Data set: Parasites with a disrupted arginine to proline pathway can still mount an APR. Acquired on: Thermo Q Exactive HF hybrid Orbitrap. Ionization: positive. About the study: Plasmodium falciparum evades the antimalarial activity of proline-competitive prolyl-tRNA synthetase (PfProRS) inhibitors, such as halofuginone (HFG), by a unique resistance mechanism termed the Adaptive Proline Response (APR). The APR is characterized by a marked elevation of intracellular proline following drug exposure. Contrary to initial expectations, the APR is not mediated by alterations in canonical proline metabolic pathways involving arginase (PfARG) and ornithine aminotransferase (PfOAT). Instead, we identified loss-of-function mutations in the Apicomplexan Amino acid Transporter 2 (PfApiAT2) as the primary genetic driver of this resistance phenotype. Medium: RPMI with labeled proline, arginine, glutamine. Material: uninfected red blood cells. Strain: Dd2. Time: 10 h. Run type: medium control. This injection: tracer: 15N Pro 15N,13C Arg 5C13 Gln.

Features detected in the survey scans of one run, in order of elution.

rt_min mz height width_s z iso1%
8.09 176.029 4.0e5 3 - -
8.10 133.061 1.8e6 1 - -
8.10 86.060 5.4e5 4 - -
8.10 262.084 4.0e5 4 - -
8.10 317.015 3.3e6 6 1 9
8.10 591.072 2.1e6 5 - -
8.10 351.057 1.1e6 5 - -
8.10 278.061 6.9e5 4 - -
8.10 593.069 6.4e5 4 - -
8.10 539.139 4.9e5 4 - -
8.10 281.055 4.8e5 4 - -
8.10 577.095 4.7e5 4 - -
8.11 575.098 2.3e6 4 - -
8.11 141.000 6.6e5 9 - -
8.11 278.058 5.9e5 3 - -
8.11 131.118 5.6e5 6 - -
8.11 302.114 5.3e5 4 - -
8.11 240.106 2.9e6 4 - -
8.11 521.168 1.9e6 3 - -
8.11 553.116 1.9e6 4 1 22
8.11 559.124 1.6e6 4 1 20
8.11 284.163 1.4e6 5 1 15
8.11 370.163 9.8e5 3 1 13
8.11 775.240 6.6e5 2 1 28
8.11 759.265 4.5e5 3 - -
8.12 240.103 2.5e6 4 - -
8.12 216.085 1.0e6 20 - -
8.12 543.150 5.6e5 4 - -
8.12 737.284 1.0e6 2 1 34
8.12 753.257 4.6e5 3 - -
8.12 241.109 3.0e6 4 - -
8.12 479.200 1.5e6 3 - -
8.12 538.146 7.6e5 3 - -
8.12 576.101 5.1e5 3 - -
8.12 262.087 4.7e5 4 - -
8.14 87.055 8.6e5 4 - -
8.14 371.159 6.9e5 3 - -
8.14 277.068 6.5e5 5 - -
8.14 239.084 4.9e5 2 - -
8.14 469.053 4.0e5 2 - -
